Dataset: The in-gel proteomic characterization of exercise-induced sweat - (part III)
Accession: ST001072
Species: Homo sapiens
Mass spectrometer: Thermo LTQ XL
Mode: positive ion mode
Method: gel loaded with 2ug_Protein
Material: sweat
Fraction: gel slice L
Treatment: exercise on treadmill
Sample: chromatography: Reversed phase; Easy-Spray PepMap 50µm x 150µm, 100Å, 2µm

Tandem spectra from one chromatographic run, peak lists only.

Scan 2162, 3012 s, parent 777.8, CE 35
dominant: 764.8	763.2	759.3
intermediate: 766.7	766.0	761.7	760.3	756.8	754.0	747.5	745.3	742.4	737.0	735.4	733.2	727.6	717.9	663.0

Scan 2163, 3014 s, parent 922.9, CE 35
dominant: 898.1
intermediate: 907.4	904.4	898.8	895.5
minor: 906.1	903.6	899.8	896.8	890.1	885.8	884.7	878.1	876.4	862.9	858.9	858.1	827.8

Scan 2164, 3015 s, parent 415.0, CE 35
dominant: 327.0
intermediate: 397.1	344.9
minor: 415.1	399.2	396.2	394.2	378.8	374.0	371.0	369.0	368.1	356.1	344.1	321.0	301.0

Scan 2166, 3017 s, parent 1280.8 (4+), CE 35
dominant: 1262.7	1246.7	1208.3
intermediate: 1669.1	1398.2	1396.8	1369.7	1260.5	1256.5	1250.7	1231.9	1223.5	1195.5	1180.9	1167.9	1160.1	1016.2	589.6

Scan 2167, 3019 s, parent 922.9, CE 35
dominant: 898.1
intermediate: 907.5	906.3	904.2	899.1	894.9	884.1	807.8
minor: 912.5	902.4	900.7	897.1	891.5	886.2	864.0	850.0	809.8	808.8

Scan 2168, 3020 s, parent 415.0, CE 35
dominant: 327.0
intermediate: 397.0
minor: 414.8	399.2	398.0	396.2	395.1	379.1	374.1	371.1	369.1	356.0	355.1	351.3	344.7	343.7	321.1	301.1

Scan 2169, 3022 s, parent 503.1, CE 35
dominant: 281.1
intermediate: 485.2	484.4	415.2	341.1	221.2
minor: 483.1	474.4	461.9	444.0	443.2	439.3	414.5	409.0	389.2	327.1	298.5	265.0

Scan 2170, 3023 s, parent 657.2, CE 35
dominant: 639.1	366.1
intermediate: 597.9	597.1	542.9	292.0	274.1	204.1
minor: 647.8	638.3	635.3	621.1	612.9	610.9	594.2	585.3	563.0	454.0

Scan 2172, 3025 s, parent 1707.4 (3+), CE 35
dominant: 1300.9	1183.7	1086.8	1034.8
intermediate: 1672.8

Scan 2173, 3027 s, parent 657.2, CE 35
dominant: 638.8	366.2
intermediate: 639.8	637.5	636.6	620.6	598.1	597.3	543.0	521.1	292.1	274.2	204.1
minor: 642.2	621.3	613.3	563.1	543.8

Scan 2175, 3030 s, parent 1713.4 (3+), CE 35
dominant: 1678.3
intermediate: 1585.0	1466.9	816.6	655.6

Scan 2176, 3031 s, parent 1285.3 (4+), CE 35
dominant: 1269.9	1196.7	1148.4	834.0
intermediate: 1981.9	1781.3	1735.1	1472.0	1402.3	1267.4	1264.7	1201.7	1062.3	1002.1	937.9	872.7	601.5	582.4

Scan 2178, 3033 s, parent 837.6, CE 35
dominant: 824.7	804.0	793.9	783.2
intermediate: 826.0	823.5	821.4	820.4	819.2	817.3	813.2	811.7	809.3	801.3	773.2	768.8	763.3	722.8

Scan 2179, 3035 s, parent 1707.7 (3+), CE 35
dominant: 1677.8	1605.3	1504.2
intermediate: 1940.9	1689.6	1475.4

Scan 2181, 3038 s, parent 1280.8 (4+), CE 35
dominant: 1262.1
intermediate: 1678.7	1510.7	1507.3	1487.7	1390.6	1318.8	1312.5	1255.0	1253.9	1226.6	1222.2	1158.3	1136.1	1134.8	1084.8	1044.8	534.3

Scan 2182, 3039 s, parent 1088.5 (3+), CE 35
dominant: 1219.8	1167.8	1157.6	1151.6	1124.7	1072.1	1067.4	1064.2	1062.3
intermediate: 1186.5	1117.3	1113.0	1103.7	1052.4	1036.4	994.3	981.2	972.5

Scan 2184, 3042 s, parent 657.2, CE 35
dominant: 366.2
intermediate: 639.2	638.5	621.2	598.0	543.1	292.1	274.1	204.1
minor: 657.2	637.7	636.5	630.2	563.2	542.3	538.0	525.4	511.7

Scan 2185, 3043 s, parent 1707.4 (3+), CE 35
dominant: 1689.9	1504.1	1413.0

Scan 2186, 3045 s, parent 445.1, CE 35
dominant: 429.1
intermediate: 427.1	409.0	341.1
minor: 444.9	425.1	404.0	401.4	400.3	387.2	386.2	385.6	382.3	351.0	340.4	331.1	322.9	315.1

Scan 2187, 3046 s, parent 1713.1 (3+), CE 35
dominant: 1151.9	1061.6

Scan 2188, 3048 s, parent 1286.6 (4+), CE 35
dominant: 1956.5	1502.0	1489.2	1260.1	1257.1	1250.0	966.1
intermediate: 1504.0	1267.5	1255.3	1203.3	1200.6	1171.5	1146.8	1075.6	936.5	931.6	602.6

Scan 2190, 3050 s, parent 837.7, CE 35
dominant: 813.2	803.9	793.9	783.2
intermediate: 826.4	825.5	824.5	821.8	820.2	819.3	818.6	810.4	809.0	792.3	784.9	783.8	730.0	723.0

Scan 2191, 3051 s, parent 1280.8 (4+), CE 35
dominant: 1583.2	1234.0
intermediate: 1631.4	1609.9	1408.8	1266.6	1264.6	1263.0	1254.0	1227.1	1183.8	1173.7	1167.2	1036.7	1024.5	950.6	853.0	811.7

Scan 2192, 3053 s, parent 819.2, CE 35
dominant: 801.1	800.4	705.2
intermediate: 804.6	798.8	793.7	791.4	788.2	787.0	783.3	769.8	759.9	758.9	710.3	704.5	683.2	671.0	588.1

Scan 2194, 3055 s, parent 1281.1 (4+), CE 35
dominant: 1437.4	1331.7	1008.8
intermediate: 1524.1	1508.7	1477.7	1463.5	1248.4	1220.3	1161.1	1159.9	1152.9	1101.9	1100.8	1080.9	1068.1	1002.1	911.8

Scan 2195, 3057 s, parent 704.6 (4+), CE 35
dominant: 687.1	686.0	645.1	590.4
intermediate: 909.6	858.1	825.0	768.1	732.7	692.7	685.2	684.0	658.2	646.0	641.4	591.4	569.2	568.0

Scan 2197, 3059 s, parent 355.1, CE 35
dominant: 267.0
intermediate: 284.9
minor: 339.2	337.1	336.4	269.0

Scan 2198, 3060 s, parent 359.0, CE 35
dominant: 341.0
intermediate: 270.0	269.1
minor: 358.9	343.1	342.1	339.2	327.1	323.2	317.4	315.1	312.9	289.1	287.9	286.9	272.9	271.0	268.1

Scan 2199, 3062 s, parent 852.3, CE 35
dominant: 835.4	834.6	833.8	833.2	828.1	818.3
intermediate: 830.3	825.1	823.7	822.3	813.9	807.7	802.5	800.6	793.1	778.1	753.9	738.3

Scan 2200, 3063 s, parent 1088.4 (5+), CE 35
dominant: 1195.5	1159.9	1132.5	1126.2	1114.6	1073.9	1070.4	1033.5	971.6	933.5
intermediate: 1399.4	1242.4	1216.5	1196.7	1185.9	1170.2	1059.8	1046.6

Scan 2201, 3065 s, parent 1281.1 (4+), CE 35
dominant: 1596.8	1262.7	1248.5	1134.7
intermediate: 1814.0	1492.8	1428.1	1264.0	1260.4	1259.1	1236.7	1234.6	1152.8	1125.2	1004.4	918.8	473.3

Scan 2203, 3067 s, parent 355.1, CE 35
dominant: 267.0
intermediate: 285.0
minor: 339.0	337.1	336.5	269.0

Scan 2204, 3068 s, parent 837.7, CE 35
dominant: 824.7	823.6	819.3	793.7
intermediate: 822.6	820.3	818.1	813.3	802.5	801.7	792.4	783.3	777.9	773.3	771.6	761.2	759.5	723.2

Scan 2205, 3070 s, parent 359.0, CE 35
dominant: 341.0
intermediate: 340.4	270.1	269.1
minor: 358.7	342.2	339.1	327.1	318.0	317.2	315.2	314.5	288.1	287.2	286.1	271.0	268.3	265.1

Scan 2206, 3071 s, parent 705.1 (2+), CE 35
dominant: 824.9	732.7	686.6	668.8	641.7
intermediate: 960.3	874.2	841.3	825.7	768.6	768.0	687.5	685.4	677.1	658.6	610.5	591.0	535.4

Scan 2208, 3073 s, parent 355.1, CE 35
dominant: 267.0
intermediate: 285.0
minor: 339.2	337.1	336.2	269.2

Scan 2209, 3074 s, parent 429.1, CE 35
dominant: 341.0
minor: 412.1	411.2	410.4	409.4	393.1	387.8	358.6	357.9	335.1	319.0	209.0

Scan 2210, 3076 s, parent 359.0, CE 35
dominant: 341.1
intermediate: 340.4	271.0	270.1	269.1
minor: 358.9	343.0	342.2	339.2	327.1	317.9	314.8	313.2	287.9	286.9	272.8	268.1	264.9

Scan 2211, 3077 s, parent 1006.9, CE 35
dominant: 989.7	980.3	979.3
intermediate: 990.4	988.8	988.1	987.2	986.0	975.6	959.7	959.0	954.9	952.8	950.1	939.8	892.0	787.6	738.2

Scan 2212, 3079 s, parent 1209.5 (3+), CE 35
dominant: 1447.1	1399.8	1367.5	1307.1	1292.8	1291.2	1277.0	1265.7	1231.6	1182.0	1169.8	1091.8	1000.2
intermediate: 1275.5	1225.1	1178.5	1135.8	1134.1

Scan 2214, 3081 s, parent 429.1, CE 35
dominant: 341.0
intermediate: 358.7
minor: 411.2	410.3	393.2	388.0	370.0	334.9	318.9	314.7	208.9	147.0

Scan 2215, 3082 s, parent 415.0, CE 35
dominant: 327.0
intermediate: 397.0	344.8
minor: 399.2	396.1	395.0	379.2	355.1	321.0	301.1

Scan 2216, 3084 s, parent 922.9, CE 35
dominant: 907.8	901.7	900.6	899.4	897.8
intermediate: 911.0	908.6	905.9	905.2	904.2	903.0	898.8	886.0	871.6	863.4	832.4	786.5	573.8

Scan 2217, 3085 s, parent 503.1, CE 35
dominant: 281.1
intermediate: 485.1	484.4	415.0	341.1	221.1
minor: 486.1	483.2	467.1	462.0	457.0	444.1	443.3	409.1	405.2	367.0	298.6	265.1

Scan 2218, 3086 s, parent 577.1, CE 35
dominant: 559.0
intermediate: 568.0	559.8	558.1	540.9	532.1	531.1	517.8	516.6	489.1	483.2	463.2	462.3	415.1	355.2	281.2	221.1
minor: 479.0

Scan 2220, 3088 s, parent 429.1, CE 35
dominant: 341.1
minor: 411.1	410.3	393.1	387.7	385.2	370.1	358.7	358.0	335.1	318.9	315.1	208.9

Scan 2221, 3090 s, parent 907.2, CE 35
dominant: 884.1	873.0	861.5	859.9
intermediate: 894.1	892.8	888.9	886.5	882.5	879.5	871.4	870.4	865.0	858.5	853.2	850.7	847.9	824.7

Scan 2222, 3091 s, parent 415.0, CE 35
dominant: 327.0
intermediate: 397.0
minor: 414.7	399.0	396.3	395.2	394.2	355.0	345.0	344.2	321.0	301.1

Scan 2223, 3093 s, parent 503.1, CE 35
dominant: 281.1
intermediate: 485.2	484.4	415.1	341.1
minor: 467.1	462.0	457.2	444.0	443.1	409.0	389.1	388.2	367.0	358.3	298.6	265.0	221.1

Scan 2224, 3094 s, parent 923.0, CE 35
dominant: 907.1	898.2
intermediate: 908.0	904.5	903.8	902.4	900.6	893.9	843.6	808.4	786.2
minor: 895.6	886.5	876.3	873.8	871.7	858.2	705.4

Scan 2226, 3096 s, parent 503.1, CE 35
dominant: 281.1
intermediate: 485.1	484.3	415.0	341.2	298.4
minor: 486.0	483.2	466.8	461.8	459.3	457.1	444.1	409.0	389.1	367.1	265.2	221.1

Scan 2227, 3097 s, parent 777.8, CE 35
dominant: 759.2	718.0	663.0
intermediate: 764.8	763.4	761.8	761.0	758.2	741.8	728.8	727.9	726.3	724.1	718.7	695.9	683.3	664.0	464.8

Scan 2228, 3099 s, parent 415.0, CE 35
dominant: 327.0
intermediate: 396.5	344.8
minor: 414.7	399.2	397.2	395.1	386.2	379.1	370.9	356.0	355.1	352.2	325.9	321.0	317.1	301.1

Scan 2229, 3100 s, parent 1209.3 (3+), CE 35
dominant: 1499.2	1433.4	1407.4	1400.4	1394.4	1355.7	1349.3	1318.9	1303.7	1295.5	1290.0	1190.3	1186.5	1160.0	1139.3	1128.2	1099.6	1036.4

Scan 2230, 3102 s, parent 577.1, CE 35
dominant: 559.2	558.4
intermediate: 567.7	560.2	556.9	540.9	532.4	531.4	530.6	518.0	516.9	489.2	482.8	463.1	415.2	355.1	281.1	221.1

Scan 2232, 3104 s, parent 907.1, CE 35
dominant: 888.5	884.2	873.2	861.6	824.9
intermediate: 894.4	887.2	885.4	882.8	877.1	868.4	866.0	855.3	850.0	847.9	831.4	807.1	803.1

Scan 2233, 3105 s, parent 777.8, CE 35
dominant: 763.4	758.9	717.8
intermediate: 761.6	760.5	759.8	757.1	755.1	745.2	742.0	740.8	735.3	732.9	725.5	704.0	663.9	662.8	643.4

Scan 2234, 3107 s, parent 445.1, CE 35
dominant: 429.0
intermediate: 427.1	341.1
minor: 444.9	426.5	425.4	424.6	416.6	408.9	404.0	401.0	398.7	386.2	385.5	358.6	357.7	351.1	331.2

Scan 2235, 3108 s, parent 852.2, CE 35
dominant: 836.5	834.1	829.4	815.1	793.0	761.6
intermediate: 834.8	833.2	827.6	823.8	805.9	802.3	788.7	757.1	755.0	738.3	737.5	682.3

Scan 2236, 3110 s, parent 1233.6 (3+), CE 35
dominant: 1349.9	1199.5	1193.3
intermediate: 1485.2	1444.8	1393.9	1363.5	1348.8	1333.6	1319.8	1316.1	1296.3	1294.8	1293.3	1267.1	1257.7	1201.6	1200.3

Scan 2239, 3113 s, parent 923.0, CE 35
dominant: 898.0
intermediate: 908.2	907.2	905.4	904.4	899.3	889.6	854.7	842.0	808.3
minor: 903.3	882.4	880.5	875.9	850.4	844.7	786.7	721.6

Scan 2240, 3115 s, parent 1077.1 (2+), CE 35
dominant: 1263.0	1214.3	1184.1	1178.0	1131.8	1108.4	1059.5	1058.7	1053.1
intermediate: 1256.6	1250.2	1160.8	1128.2	1121.0	1117.2	1044.5	1038.5	1009.3

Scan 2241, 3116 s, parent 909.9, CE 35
dominant: 897.3	894.5	893.8	892.2	891.2	890.1	886.0	876.4	875.7	863.9	795.1
intermediate: 895.4	887.6	884.5	860.2	843.6	840.4	808.9

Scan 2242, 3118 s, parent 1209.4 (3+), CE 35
dominant: 1512.0	1506.2	1450.1	1437.5	1430.6	1421.8	1313.1	1309.8	1277.7	1236.0	1229.4	1221.7	1178.2	1172.1	1160.6	1155.3	1099.1	899.2

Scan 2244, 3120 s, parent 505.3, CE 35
dominant: 487.1	283.1	281.1
intermediate: 488.0	486.5	485.0	469.1	463.2	460.7	447.4	446.3	445.6	417.1	411.1	391.3	343.0	282.1	223.1

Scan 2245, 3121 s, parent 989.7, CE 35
dominant: 976.4	971.0	967.8	966.2	957.9	957.2	944.6	938.1	937.3	932.9	930.1	920.8	909.2
intermediate: 969.5	928.9	924.6	853.4	834.0

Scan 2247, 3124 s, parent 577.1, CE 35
dominant: 559.1
intermediate: 558.3	545.0	541.0	532.1	518.0	517.0	483.1	463.2	415.1	355.1	281.2	221.1
minor: 560.2	557.0	533.3	531.1	267.0

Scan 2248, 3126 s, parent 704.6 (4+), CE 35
dominant: 686.1	645.1
intermediate: 960.0	890.8	874.2	768.2	732.7	687.1	684.1	677.0	668.0	659.9	658.3	655.9	644.3	641.4	591.0	590.0

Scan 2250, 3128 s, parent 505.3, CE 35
dominant: 487.2	283.2	281.1
intermediate: 489.2	488.3	486.5	469.3	463.8	461.4	447.3	446.0	429.4	417.2	411.0	391.0	331.2	282.2
minor: 485.1

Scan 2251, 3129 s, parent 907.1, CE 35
dominant: 884.5	882.4	873.4	871.3	861.8
intermediate: 894.7	892.7	889.3	888.4	883.6	880.9	876.5	865.0	860.7	853.0	848.5	811.0	808.8

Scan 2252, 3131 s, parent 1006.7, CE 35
dominant: 990.3	989.5	980.5	979.5
intermediate: 992.0	988.8	987.8	982.7	981.3	976.3	957.8	948.3	947.5	939.7	932.8	917.7	891.9	704.6

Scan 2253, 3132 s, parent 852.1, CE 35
dominant: 834.5	833.7	832.5
intermediate: 840.6	837.6	831.2	830.1	828.0	816.2	813.3	800.1	793.0	792.1	770.6	755.4	752.7	738.0	706.8

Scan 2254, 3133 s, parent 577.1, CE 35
dominant: 559.1
intermediate: 563.3	558.4	557.0	541.1	531.3	518.2	517.4	489.1	462.6	415.1	355.2	325.1	281.0	221.1
minor: 560.0	483.3	463.3

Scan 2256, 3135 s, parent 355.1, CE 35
dominant: 267.0
intermediate: 285.0
minor: 339.0	337.0	336.4	269.0
